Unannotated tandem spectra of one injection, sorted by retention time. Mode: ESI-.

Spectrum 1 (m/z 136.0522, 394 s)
| M/Z | Relative intensity |
| ---: | ---: |
| 93.043 | 100 |

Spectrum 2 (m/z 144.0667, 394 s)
| M/Z | Relative intensity |
| ---: | ---: |
| 99.921 | 100 |

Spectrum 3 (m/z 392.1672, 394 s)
| M/Z | Relative intensity |
| ---: | ---: |
| 89.026 | 50 |
| 100.039 | 50 |
| 101.023 | 100 |
| 119.037 | 100 |
| 135.028 | 50 |
| 152.996 | 50 |
| 154.057 | 50 |
| 155.049 | 100 |
| 171.072 | 50 |
| 214.048 | 50 |
| 215.055 | 100 |
| 392.172 | 50 |

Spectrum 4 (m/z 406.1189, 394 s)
| M/Z | Relative intensity |
| ---: | ---: |
| 61.987 | 100 |
| 89.022 | 10 |
| 154.064 | 31 |
| 214.046 | 10 |
| 215.050 | 10 |
| 252.066 | 10 |

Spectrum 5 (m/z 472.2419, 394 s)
| M/Z | Relative intensity |
| ---: | ---: |
| 114.055 | 25 |
| 115.055 | 50 |
| 118.052 | 25 |
| 145.063 | 100 |
| 154.062 | 25 |
| 179.053 | 25 |
| 180.111 | 25 |
| 184.111 | 25 |
| 185.010 | 25 |
| 201.093 | 25 |
| 202.105 | 25 |
| 239.141 | 25 |
| 242.151 | 50 |
| 269.152 | 25 |
| 295.099 | 25 |
| 313.145 | 25 |
| 375.071 | 50 |
| 428.220 | 100 |

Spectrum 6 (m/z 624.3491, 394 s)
| M/Z | Relative intensity |
| ---: | ---: |
| 398.205 | 2 |
| 428.208 | 2 |
| 472.238 | 2 |
| 563.262 | 2 |
| 580.306 | 9 |
| 580.337 | 5 |
| 581.322 | 2 |
| 582.332 | 2 |
| 606.313 | 2 |
| 607.289 | 2 |
| 607.334 | 2 |
| 624.340 | 100 |

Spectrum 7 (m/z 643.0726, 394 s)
| M/Z | Relative intensity |
| ---: | ---: |
| 61.983 | 12 |
| 305.027 | 25 |
| 319.028 | 12 |
| 337.024 | 12 |
| 337.050 | 25 |
| 531.025 | 12 |
| 531.080 | 25 |
| 580.303 | 12 |
| 580.323 | 12 |
| 580.350 | 12 |
| 599.338 | 12 |
| 613.263 | 12 |
| 613.309 | 12 |
| 624.280 | 12 |
| 624.337 | 38 |
| 625.331 | 25 |
| 625.366 | 12 |
| 643.076 | 100 |

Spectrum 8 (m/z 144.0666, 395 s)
| M/Z | Relative intensity |
| ---: | ---: |
| 99.925 | 100 |

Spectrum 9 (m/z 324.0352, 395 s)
| M/Z | Relative intensity |
| ---: | ---: |
| 41.999 | 33 |
| 70.030 | 100 |
| 87.006 | 33 |
| 87.013 | 67 |
| 100.036 | 33 |
| 116.030 | 33 |
| 120.013 | 33 |
| 140.017 | 33 |
| 143.040 | 33 |
| 143.050 | 100 |
| 148.003 | 100 |
| 154.060 | 33 |
| 202.049 | 33 |
| 214.044 | 33 |

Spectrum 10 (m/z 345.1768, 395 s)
| M/Z | Relative intensity |
| ---: | ---: |
| 59.012 | 33 |
| 110.018 | 33 |
| 112.041 | 33 |
| 134.032 | 33 |
| 145.096 | 67 |
| 148.015 | 67 |
| 154.060 | 100 |
| 215.141 | 33 |
| 229.159 | 33 |
| 229.171 | 67 |
| 315.157 | 33 |

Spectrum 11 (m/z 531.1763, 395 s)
| M/Z | Relative intensity |
| ---: | ---: |
| 100.039 | 11 |
| 154.062 | 11 |
| 176.039 | 11 |
| 205.052 | 11 |
| 210.087 | 21 |
| 210.095 | 11 |
| 212.098 | 11 |
| 228.101 | 43 |
| 285.051 | 11 |
| 337.039 | 11 |
| 351.095 | 21 |
| 351.977 | 11 |
| 369.105 | 11 |
| 431.045 | 11 |
| 441.136 | 32 |
| 449.185 | 43 |
| 471.160 | 21 |
| 531.178 | 100 |

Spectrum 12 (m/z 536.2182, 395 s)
| M/Z | Relative intensity |
| ---: | ---: |
| 154.062 | 100 |
| 351.121 | 9 |
| 351.134 | 18 |
| 359.160 | 18 |
| 375.082 | 9 |
| 410.080 | 9 |
| 449.182 | 9 |
| 461.922 | 9 |
| 463.146 | 9 |
| 487.216 | 9 |
| 531.165 | 18 |
| 531.181 | 18 |
| 536.216 | 9 |

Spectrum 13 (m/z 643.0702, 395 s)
| M/Z | Relative intensity |
| ---: | ---: |
| 61.989 | 20 |
| 154.064 | 20 |
| 305.018 | 40 |
| 323.041 | 40 |
| 337.019 | 20 |
| 337.039 | 20 |
| 398.982 | 20 |
| 443.059 | 20 |
| 531.067 | 40 |
| 599.362 | 40 |
| 643.062 | 100 |

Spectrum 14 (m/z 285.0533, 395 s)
| M/Z | Relative intensity |
| ---: | ---: |
| 88.026 | 25 |
| 134.023 | 12 |
| 156.013 | 100 |

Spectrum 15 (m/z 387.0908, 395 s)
| M/Z | Relative intensity |
| ---: | ---: |
| 114.053 | 25 |
| 127.056 | 50 |
| 137.039 | 25 |
| 150.020 | 75 |
| 154.060 | 100 |
| 156.016 | 75 |
| 166.047 | 25 |
| 168.030 | 25 |
| 176.030 | 25 |
| 188.049 | 25 |
| 192.030 | 50 |
| 210.040 | 100 |

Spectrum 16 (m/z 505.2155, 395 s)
| M/Z | Relative intensity |
| ---: | ---: |
| 59.013 | 41 |
| 89.026 | 41 |
| 96.009 | 14 |
| 100.043 | 68 |
| 101.026 | 27 |
| 114.055 | 14 |
| 119.034 | 54 |
| 128.033 | 14 |
| 134.042 | 14 |
| 160.067 | 27 |
| 170.045 | 14 |
| 188.053 | 27 |
| 210.121 | 41 |
| 240.135 | 27 |
| 284.126 | 41 |
| 461.182 | 41 |
| 475.210 | 27 |
| 505.216 | 100 |

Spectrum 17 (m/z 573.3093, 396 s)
| M/Z | Relative intensity |
| ---: | ---: |
| 100.042 | 13 |
| 125.036 | 6 |
| 154.064 | 6 |
| 197.094 | 6 |
| 210.119 | 6 |
| 241.155 | 6 |
| 351.103 | 6 |
| 354.224 | 6 |
| 409.051 | 6 |
| 409.073 | 25 |
| 499.296 | 13 |
| 505.204 | 6 |
| 513.044 | 6 |
| 543.280 | 32 |
| 543.319 | 32 |
| 544.289 | 19 |
| 555.280 | 6 |
| 573.311 | 100 |

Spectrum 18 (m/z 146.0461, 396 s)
| M/Z | Relative intensity |
| ---: | ---: |
| 61.993 | 100 |

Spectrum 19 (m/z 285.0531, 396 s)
| M/Z | Relative intensity |
| ---: | ---: |
| 156.011 | 100 |

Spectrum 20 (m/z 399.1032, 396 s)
| M/Z | Relative intensity |
| ---: | ---: |
| 59.015 | 19 |
| 102.054 | 19 |
| 112.044 | 9 |
| 114.052 | 9 |
| 114.062 | 19 |
| 128.040 | 38 |
| 136.037 | 9 |
| 136.047 | 9 |
| 144.057 | 9 |
| 144.070 | 19 |
| 153.066 | 28 |
| 154.060 | 9 |
| 157.059 | 9 |
| 170.047 | 28 |
| 170.054 | 9 |
| 176.043 | 9 |
| 188.059 | 100 |
| 210.044 | 19 |

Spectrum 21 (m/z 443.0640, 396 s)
| M/Z | Relative intensity |
| ---: | ---: |
| 59.016 | 16 |
| 87.007 | 16 |
| 119.040 | 16 |
| 129.008 | 16 |
| 150.018 | 31 |
| 166.050 | 16 |
| 168.030 | 16 |
| 176.041 | 16 |
| 210.038 | 100 |
| 224.139 | 16 |
| 232.014 | 16 |
| 267.065 | 16 |
| 383.048 | 62 |
| 401.056 | 31 |
| 425.048 | 16 |
| 443.068 | 62 |

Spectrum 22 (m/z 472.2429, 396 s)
| M/Z | Relative intensity |
| ---: | ---: |
| 113.032 | 25 |
| 115.044 | 75 |
| 115.055 | 50 |
| 126.022 | 25 |
| 131.030 | 25 |
| 145.055 | 75 |
| 154.067 | 50 |
| 210.030 | 25 |
| 242.136 | 25 |
| 242.156 | 25 |
| 283.135 | 25 |
| 292.032 | 25 |
| 324.153 | 25 |
| 354.211 | 25 |
| 398.188 | 25 |
| 410.214 | 25 |
| 428.208 | 100 |
| 472.247 | 100 |

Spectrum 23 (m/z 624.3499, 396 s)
| M/Z | Relative intensity |
| ---: | ---: |
| 96.972 | 3 |
| 111.020 | 6 |
| 211.004 | 6 |
| 270.135 | 3 |
| 272.950 | 3 |
| 305.005 | 3 |
| 323.031 | 3 |
| 408.000 | 3 |
| 563.282 | 3 |
| 580.283 | 6 |
| 580.323 | 12 |
| 607.307 | 6 |
| 607.328 | 3 |
| 611.042 | 9 |
| 624.351 | 100 |

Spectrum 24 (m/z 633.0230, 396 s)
| M/Z | Relative intensity |
| ---: | ---: |
| 111.018 | 33 |
| 111.027 | 6 |
| 294.930 | 6 |
| 305.023 | 17 |
| 326.985 | 6 |
| 400.187 | 6 |
| 406.965 | 58 |
| 409.068 | 11 |
| 499.017 | 6 |
| 520.987 | 17 |
| 521.006 | 23 |
| 580.320 | 6 |
| 590.007 | 6 |
| 611.021 | 6 |
| 611.045 | 6 |
| 624.302 | 6 |
| 624.340 | 28 |
| 633.018 | 100 |

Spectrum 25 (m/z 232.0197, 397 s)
| M/Z | Relative intensity |
| ---: | ---: |
| 74.022 | 100 |
| 131.082 | 100 |

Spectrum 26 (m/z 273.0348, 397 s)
| M/Z | Relative intensity |
| ---: | ---: |
| 100.039 | 25 |
| 102.059 | 75 |
| 128.030 | 100 |
| 154.060 | 50 |
| 155.042 | 25 |
| 188.053 | 50 |

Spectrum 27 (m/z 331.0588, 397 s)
| M/Z | Relative intensity |
| ---: | ---: |
| 93.047 | 5 |
| 137.036 | 6 |
| 154.064 | 100 |

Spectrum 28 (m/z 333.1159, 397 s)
| M/Z | Relative intensity |
| ---: | ---: |
| 78.957 | 40 |
| 93.043 | 6 |
| 96.971 | 4 |
| 109.036 | 4 |
| 110.070 | 4 |
| 136.055 | 4 |
| 137.039 | 9 |
| 154.064 | 100 |
| 155.063 | 6 |
| 156.046 | 4 |
| 156.058 | 4 |
| 171.004 | 44 |
| 176.037 | 4 |
| 188.943 | 4 |

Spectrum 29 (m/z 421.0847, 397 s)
| M/Z | Relative intensity |
| ---: | ---: |
| 78.917 | 50 |
| 102.057 | 25 |
| 128.035 | 25 |
| 148.028 | 25 |
| 154.064 | 50 |
| 170.045 | 25 |
| 171.004 | 100 |
| 171.019 | 75 |
| 176.044 | 25 |
| 188.049 | 50 |
| 421.080 | 25 |

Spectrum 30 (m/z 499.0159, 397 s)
| M/Z | Relative intensity |
| ---: | ---: |
| 111.020 | 25 |
| 113.026 | 25 |
| 115.050 | 25 |
| 128.030 | 25 |
| 145.062 | 50 |
| 154.064 | 75 |
| 155.061 | 50 |
| 210.036 | 25 |
| 254.946 | 50 |
| 313.142 | 25 |
| 344.113 | 25 |
| 364.165 | 50 |
| 386.971 | 25 |
| 394.141 | 25 |
| 394.158 | 25 |
| 439.199 | 100 |
| 469.186 | 50 |
| 469.204 | 75 |

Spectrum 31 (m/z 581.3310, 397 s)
| M/Z | Relative intensity |
| ---: | ---: |
| 154.065 | 13 |
| 181.095 | 13 |
| 225.084 | 13 |
| 323.215 | 13 |
| 339.171 | 19 |
| 355.238 | 6 |
| 450.177 | 6 |
| 469.219 | 13 |
| 549.287 | 6 |
| 564.299 | 6 |
| 581.329 | 100 |

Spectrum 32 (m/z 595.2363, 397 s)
| M/Z | Relative intensity |
| ---: | ---: |
| 61.989 | 12 |
| 134.050 | 12 |
| 154.064 | 78 |
| 155.040 | 12 |
| 155.051 | 23 |
| 197.090 | 58 |
| 225.082 | 12 |
| 279.092 | 12 |
| 328.043 | 12 |
| 391.043 | 12 |
| 418.158 | 12 |
| 418.181 | 100 |
| 440.157 | 35 |
| 581.319 | 35 |
| 581.332 | 12 |

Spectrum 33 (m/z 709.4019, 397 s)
| M/Z | Relative intensity |
| ---: | ---: |
| 154.057 | 100 |
| 197.094 | 50 |
| 401.025 | 100 |
| 418.172 | 50 |
| 568.034 | 50 |
| 595.210 | 100 |
| 631.163 | 100 |
| 674.264 | 50 |
| 679.375 | 50 |

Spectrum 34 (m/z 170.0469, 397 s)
| M/Z | Relative intensity |
| ---: | ---: |
| 59.015 | 100 |

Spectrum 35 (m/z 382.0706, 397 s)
| M/Z | Relative intensity |
| ---: | ---: |
| 74.990 | 50 |
| 99.999 | 50 |
| 111.058 | 50 |
| 114.056 | 50 |
| 134.047 | 100 |
| 143.043 | 50 |
| 169.060 | 50 |
| 171.036 | 50 |
| 210.091 | 50 |
| 281.996 | 50 |
| 338.126 | 50 |

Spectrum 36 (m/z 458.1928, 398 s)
| M/Z | Relative intensity |
| ---: | ---: |
| 87.002 | 20 |
| 96.009 | 80 |
| 100.044 | 40 |
| 118.049 | 20 |
| 119.034 | 20 |
| 128.036 | 20 |
| 153.062 | 20 |
| 174.085 | 20 |
| 175.097 | 20 |
| 176.044 | 20 |
| 179.046 | 80 |
| 224.065 | 40 |
| 237.099 | 80 |
| 278.027 | 40 |
| 299.086 | 40 |
| 325.125 | 40 |
| 445.165 | 40 |
| 458.191 | 100 |

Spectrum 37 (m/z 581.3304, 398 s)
| M/Z | Relative intensity |
| ---: | ---: |
| 113.066 | 6 |
| 114.052 | 6 |
| 154.064 | 6 |
| 181.090 | 6 |
| 181.105 | 12 |
| 225.082 | 12 |
| 237.099 | 12 |
| 237.107 | 6 |
| 299.083 | 6 |
| 323.208 | 6 |
| 339.161 | 18 |
| 339.176 | 6 |
| 355.233 | 6 |
| 359.030 | 6 |
| 375.019 | 12 |
| 549.283 | 6 |
| 549.310 | 18 |
| 581.336 | 100 |

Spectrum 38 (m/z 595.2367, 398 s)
| M/Z | Relative intensity |
| ---: | ---: |
| 134.052 | 50 |
| 154.065 | 100 |
| 214.046 | 25 |
| 328.046 | 25 |
| 345.068 | 25 |
| 355.238 | 25 |
| 418.181 | 50 |
| 419.176 | 25 |
| 458.185 | 25 |
| 460.066 | 25 |
| 476.078 | 25 |
| 549.296 | 25 |
| 579.488 | 25 |
| 581.332 | 75 |
| 595.234 | 25 |

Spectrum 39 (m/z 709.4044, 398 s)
| M/Z | Relative intensity |
| ---: | ---: |
| 220.081 | 2 |
| 489.203 | 2 |
| 491.023 | 2 |
| 581.326 | 4 |
| 581.349 | 2 |
| 582.336 | 4 |
| 631.145 | 2 |
| 649.993 | 2 |
| 679.357 | 2 |
| 679.389 | 4 |
| 680.357 | 2 |
| 691.374 | 2 |
| 709.398 | 100 |

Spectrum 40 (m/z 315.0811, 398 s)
| M/Z | Relative intensity |
| ---: | ---: |
| 102.056 | 47 |
| 128.036 | 46 |
| 146.045 | 100 |
| 168.028 | 32 |

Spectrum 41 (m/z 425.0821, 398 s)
| M/Z | Relative intensity |
| ---: | ---: |
| 74.029 | 7 |
| 78.957 | 7 |
| 86.029 | 7 |
| 99.054 | 7 |
| 105.994 | 11 |
| 127.052 | 14 |
| 140.037 | 7 |
| 143.048 | 18 |
| 168.031 | 7 |
| 169.060 | 7 |
| 171.039 | 100 |
| 171.078 | 18 |
| 173.055 | 7 |
| 174.029 | 7 |
| 177.041 | 7 |
| 215.067 | 43 |
| 247.036 | 11 |
| 249.057 | 14 |

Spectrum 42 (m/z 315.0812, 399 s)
| M/Z | Relative intensity |
| ---: | ---: |
| 102.057 | 43 |
| 128.036 | 40 |
| 146.045 | 100 |
| 168.026 | 46 |

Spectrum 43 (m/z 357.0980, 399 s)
| M/Z | Relative intensity |
| ---: | ---: |
| 59.015 | 7 |
| 78.962 | 10 |
| 96.013 | 7 |
| 100.039 | 10 |
| 102.054 | 87 |
| 128.033 | 67 |
| 146.043 | 100 |
| 168.030 | 46 |
| 170.057 | 13 |
| 188.061 | 17 |

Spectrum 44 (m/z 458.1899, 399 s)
| M/Z | Relative intensity |
| ---: | ---: |
| 59.009 | 7 |
| 87.007 | 13 |
| 89.021 | 7 |
| 100.037 | 7 |
| 101.023 | 7 |
| 112.038 | 7 |
| 114.018 | 13 |
| 118.047 | 7 |
| 119.037 | 13 |
| 129.018 | 7 |
| 142.048 | 13 |
| 146.043 | 7 |
| 161.035 | 7 |
| 193.110 | 13 |
| 197.094 | 84 |
| 237.094 | 100 |
| 278.025 | 13 |
| 458.196 | 26 |

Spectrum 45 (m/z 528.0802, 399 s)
| M/Z | Relative intensity |
| ---: | ---: |
| 102.053 | 8 |
| 102.063 | 4 |
| 128.032 | 19 |
| 146.043 | 100 |
| 174.040 | 4 |
| 237.092 | 4 |
| 337.044 | 4 |
| 337.062 | 4 |
| 359.048 | 41 |
| 458.190 | 4 |

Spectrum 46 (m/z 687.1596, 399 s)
| M/Z | Relative intensity |
| ---: | ---: |
| 102.054 | 25 |
| 128.032 | 25 |
| 146.040 | 75 |
| 169.016 | 50 |
| 170.032 | 25 |
| 203.015 | 25 |
| 209.004 | 25 |
| 359.030 | 25 |
| 359.046 | 75 |
| 399.164 | 25 |
| 431.129 | 25 |
| 433.157 | 100 |
| 435.162 | 25 |
| 465.095 | 25 |
| 467.121 | 25 |
| 511.117 | 50 |
| 609.185 | 75 |
| 687.150 | 75 |

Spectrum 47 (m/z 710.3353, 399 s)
| M/Z | Relative intensity |
| ---: | ---: |
| 146.043 | 4 |
| 169.022 | 4 |
| 399.159 | 4 |
| 483.220 | 4 |
| 489.221 | 4 |
| 490.254 | 4 |
| 680.364 | 7 |
| 680.415 | 4 |
| 687.143 | 4 |
| 687.172 | 4 |
| 687.408 | 4 |
| 708.186 | 4 |
| 710.341 | 100 |

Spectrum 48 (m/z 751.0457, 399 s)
| M/Z | Relative intensity |
| ---: | ---: |
| 146.038 | 9 |
| 146.048 | 9 |
| 337.057 | 9 |
| 353.009 | 9 |
| 353.025 | 9 |
| 359.046 | 9 |
| 369.019 | 9 |
| 566.009 | 26 |
| 566.029 | 100 |
| 566.056 | 34 |
| 567.036 | 9 |
| 609.181 | 9 |
| 710.274 | 17 |
| 710.304 | 17 |
| 710.352 | 17 |
| 710.390 | 48 |
| 711.390 | 9 |
| 751.039 | 55 |

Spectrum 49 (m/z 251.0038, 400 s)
| M/Z | Relative intensity |
| ---: | ---: |
| 120.977 | 10 |
| 129.018 | 17 |
| 155.017 | 10 |
| 188.987 | 100 |

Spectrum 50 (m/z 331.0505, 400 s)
| M/Z | Relative intensity |
| ---: | ---: |
| 78.959 | 20 |
| 102.053 | 33 |
| 128.035 | 38 |
| 145.067 | 6 |
| 146.045 | 100 |
| 152.998 | 9 |
| 154.072 | 9 |
| 171.004 | 28 |
| 183.989 | 6 |
| 202.001 | 6 |
| 313.031 | 9 |

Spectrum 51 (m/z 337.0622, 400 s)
| M/Z | Relative intensity |
| ---: | ---: |
| 102.057 | 42 |
| 128.032 | 31 |
| 146.045 | 100 |
| 168.028 | 9 |

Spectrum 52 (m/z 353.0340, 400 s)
| M/Z | Relative intensity |
| ---: | ---: |
| 102.059 | 29 |
| 128.038 | 23 |
| 146.045 | 100 |
| 168.028 | 8 |
| 335.010 | 5 |

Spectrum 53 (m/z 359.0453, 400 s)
| M/Z | Relative intensity |
| ---: | ---: |
| 146.045 | 5 |
| 168.026 | 100 |
| 174.048 | 6 |
| 272.090 | 16 |
| 359.043 | 23 |

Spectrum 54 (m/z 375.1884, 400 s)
| M/Z | Relative intensity |
| ---: | ---: |
| 58.033 | 6 |
| 98.022 | 6 |
| 100.039 | 6 |
| 126.024 | 9 |
| 126.031 | 6 |
| 145.101 | 20 |
| 155.045 | 9 |
| 167.049 | 11 |
| 168.028 | 100 |
| 174.050 | 6 |
| 184.004 | 9 |
| 202.125 | 11 |
| 215.151 | 14 |
| 257.154 | 6 |
| 272.097 | 6 |
| 295.090 | 6 |
| 301.158 | 39 |
| 331.163 | 9 |

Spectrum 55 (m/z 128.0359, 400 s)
| M/Z | Relative intensity |
| ---: | ---: |
| 128.035 | 100 |

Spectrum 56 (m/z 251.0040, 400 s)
| M/Z | Relative intensity |
| ---: | ---: |
| 58.028 | 7 |
| 88.039 | 100 |
| 188.983 | 17 |

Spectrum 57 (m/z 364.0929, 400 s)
| M/Z | Relative intensity |
| ---: | ---: |
| 88.042 | 43 |
| 114.025 | 28 |
| 115.005 | 28 |
| 130.048 | 14 |
| 156.030 | 14 |
| 159.030 | 14 |
| 174.040 | 100 |
| 178.015 | 14 |
| 195.046 | 57 |
| 232.059 | 14 |
| 274.068 | 14 |
| 351.055 | 14 |
| 364.096 | 14 |

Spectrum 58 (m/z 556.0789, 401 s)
| M/Z | Relative intensity |
| ---: | ---: |
| 88.043 | 8 |
| 114.017 | 8 |
| 130.047 | 14 |
| 156.025 | 4 |
| 174.040 | 100 |
| 214.056 | 6 |
| 387.032 | 4 |
| 409.019 | 4 |

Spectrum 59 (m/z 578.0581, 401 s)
| M/Z | Relative intensity |
| ---: | ---: |
| 146.045 | 6 |
| 174.037 | 26 |
| 281.072 | 6 |
| 359.043 | 6 |
| 381.021 | 19 |
| 381.035 | 6 |
| 387.035 | 100 |
| 388.044 | 19 |
| 409.005 | 13 |
| 431.007 | 6 |
| 458.257 | 6 |
| 463.947 | 6 |
| 578.064 | 48 |

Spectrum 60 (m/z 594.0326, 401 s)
| M/Z | Relative intensity |
| ---: | ---: |
| 134.040 | 10 |
| 174.035 | 10 |
| 343.157 | 10 |
| 381.010 | 10 |
| 387.029 | 100 |
| 388.039 | 10 |
| 403.023 | 20 |
| 564.212 | 10 |
| 578.023 | 10 |
| 594.027 | 54 |

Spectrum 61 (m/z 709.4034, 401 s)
| M/Z | Relative intensity |
| ---: | ---: |
| 174.044 | 2 |
| 381.010 | 2 |
| 387.018 | 2 |
| 415.029 | 2 |
| 437.249 | 2 |
| 578.061 | 2 |
| 594.017 | 2 |
| 650.018 | 2 |
| 679.374 | 2 |
| 679.400 | 2 |
| 680.419 | 2 |
| 691.392 | 2 |
| 709.398 | 100 |

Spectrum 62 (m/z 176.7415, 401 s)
| M/Z | Relative intensity |
| ---: | ---: |
| 58.028 | 100 |
| 59.033 | 50 |
| 88.036 | 50 |
| 89.042 | 100 |
| 91.053 | 100 |

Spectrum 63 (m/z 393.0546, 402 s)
| M/Z | Relative intensity |
| ---: | ---: |
| 88.040 | 10 |
| 112.042 | 8 |
| 114.017 | 17 |
| 130.052 | 10 |
| 156.028 | 10 |
| 174.042 | 100 |
| 196.032 | 6 |

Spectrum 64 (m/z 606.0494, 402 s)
| M/Z | Relative intensity |
| ---: | ---: |
| 174.044 | 12 |
| 196.066 | 6 |
| 214.087 | 15 |
| 362.002 | 6 |
| 387.032 | 15 |
| 387.049 | 6 |
| 409.019 | 12 |
| 415.032 | 99 |
| 416.028 | 6 |
| 430.984 | 9 |
| 431.001 | 29 |
| 431.033 | 9 |
| 435.177 | 9 |
| 561.222 | 6 |
| 561.242 | 6 |
| 576.245 | 6 |
| 606.047 | 100 |

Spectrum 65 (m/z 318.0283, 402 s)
| M/Z | Relative intensity |
| ---: | ---: |
| 99.050 | 5 |
| 102.057 | 18 |
| 123.052 | 5 |
| 128.035 | 100 |
| 143.038 | 5 |
| 146.047 | 57 |
| 168.015 | 5 |
| 168.030 | 18 |
| 174.027 | 5 |
| 177.021 | 5 |
| 177.032 | 14 |
| 187.993 | 5 |
| 188.983 | 43 |
| 315.062 | 5 |

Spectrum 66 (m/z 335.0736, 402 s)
| M/Z | Relative intensity |
| ---: | ---: |
| 128.024 | 50 |
| 129.019 | 50 |
| 141.045 | 50 |
| 173.020 | 50 |
| 188.007 | 100 |
| 188.983 | 50 |
| 200.084 | 50 |
| 239.045 | 50 |
| 335.071 | 100 |

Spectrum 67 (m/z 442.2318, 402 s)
| M/Z | Relative intensity |
| ---: | ---: |
| 87.007 | 33 |
| 97.047 | 33 |
| 114.054 | 33 |
| 115.047 | 100 |
| 115.056 | 33 |
| 129.021 | 33 |
| 145.062 | 67 |
| 174.040 | 67 |
| 242.145 | 33 |
| 354.214 | 33 |
| 368.220 | 33 |
| 398.191 | 33 |
| 412.214 | 33 |
| 424.248 | 33 |
| 442.228 | 67 |

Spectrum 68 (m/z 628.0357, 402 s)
| M/Z | Relative intensity |
| ---: | ---: |
| 130.052 | 11 |
| 156.030 | 11 |
| 174.042 | 100 |
| 409.019 | 11 |
| 415.046 | 40 |
| 416.034 | 5 |
| 430.992 | 5 |
| 442.213 | 5 |

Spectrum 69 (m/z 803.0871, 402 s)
| M/Z | Relative intensity |
| ---: | ---: |
| 174.040 | 82 |
| 405.014 | 7 |
| 415.029 | 21 |
| 415.046 | 7 |
| 448.009 | 7 |
| 606.008 | 14 |
| 606.036 | 14 |
| 606.071 | 14 |
| 628.024 | 7 |
| 628.060 | 14 |
| 628.408 | 7 |
| 634.036 | 7 |
| 656.036 | 7 |
| 657.076 | 7 |
| 803.084 | 100 |

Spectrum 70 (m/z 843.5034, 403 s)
| M/Z | Relative intensity |
| ---: | ---: |
| 88.043 | 100 |
| 96.006 | 12 |
| 113.035 | 25 |
| 168.026 | 37 |
| 174.044 | 25 |
| 179.040 | 12 |
| 185.053 | 62 |
| 196.070 | 37 |
| 202.083 | 25 |
| 214.044 | 12 |
| 285.115 | 37 |
| 285.138 | 12 |
| 415.037 | 25 |
| 426.274 | 37 |
| 523.289 | 12 |
| 527.969 | 12 |
| 622.228 | 12 |
| 840.808 | 25 |

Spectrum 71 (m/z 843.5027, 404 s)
| M/Z | Relative intensity |
| ---: | ---: |
| 174.040 | 16 |
| 415.029 | 16 |
| 416.204 | 16 |
| 426.268 | 100 |
| 523.279 | 24 |
| 527.947 | 16 |
| 527.983 | 24 |
| 622.239 | 24 |
| 780.458 | 16 |
| 825.454 | 16 |
| 826.456 | 16 |
| 840.793 | 16 |
| 840.838 | 33 |
| 840.866 | 16 |

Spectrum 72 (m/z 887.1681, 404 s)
| M/Z | Relative intensity |
| ---: | ---: |
| 128.030 | 5 |
| 146.050 | 10 |
| 285.124 | 5 |
| 426.260 | 5 |
| 426.274 | 5 |
| 488.020 | 5 |
| 512.010 | 15 |
| 527.967 | 5 |
| 539.393 | 5 |
| 605.065 | 10 |
| 718.123 | 29 |
| 718.153 | 66 |
| 740.117 | 25 |
| 741.092 | 10 |
| 828.113 | 15 |
| 843.480 | 100 |
| 855.109 | 68 |
| 856.121 | 10 |

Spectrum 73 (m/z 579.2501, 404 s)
| M/Z | Relative intensity |
| ---: | ---: |
| 116.070 | 32 |
| 174.044 | 21 |
| 196.058 | 11 |
| 213.077 | 11 |
| 213.091 | 11 |
| 241.014 | 11 |
| 243.025 | 11 |
| 285.124 | 11 |
| 313.155 | 54 |
| 388.036 | 21 |
| 404.149 | 11 |
| 405.175 | 21 |
| 432.011 | 11 |
| 435.162 | 11 |
| 460.181 | 11 |
| 465.174 | 11 |
| 509.210 | 11 |
| 579.244 | 100 |

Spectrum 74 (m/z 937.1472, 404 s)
| M/Z | Relative intensity |
| ---: | ---: |
| 346.045 | 10 |
| 437.082 | 43 |
| 784.148 | 100 |
| 785.120 | 7 |
| 785.164 | 14 |
| 937.136 | 38 |

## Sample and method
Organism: Homo sapiens
MS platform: ABI Sciex 6600 TripleTOF
Material: Cultured cells
Genotype: circLARP2 knockout
Strain: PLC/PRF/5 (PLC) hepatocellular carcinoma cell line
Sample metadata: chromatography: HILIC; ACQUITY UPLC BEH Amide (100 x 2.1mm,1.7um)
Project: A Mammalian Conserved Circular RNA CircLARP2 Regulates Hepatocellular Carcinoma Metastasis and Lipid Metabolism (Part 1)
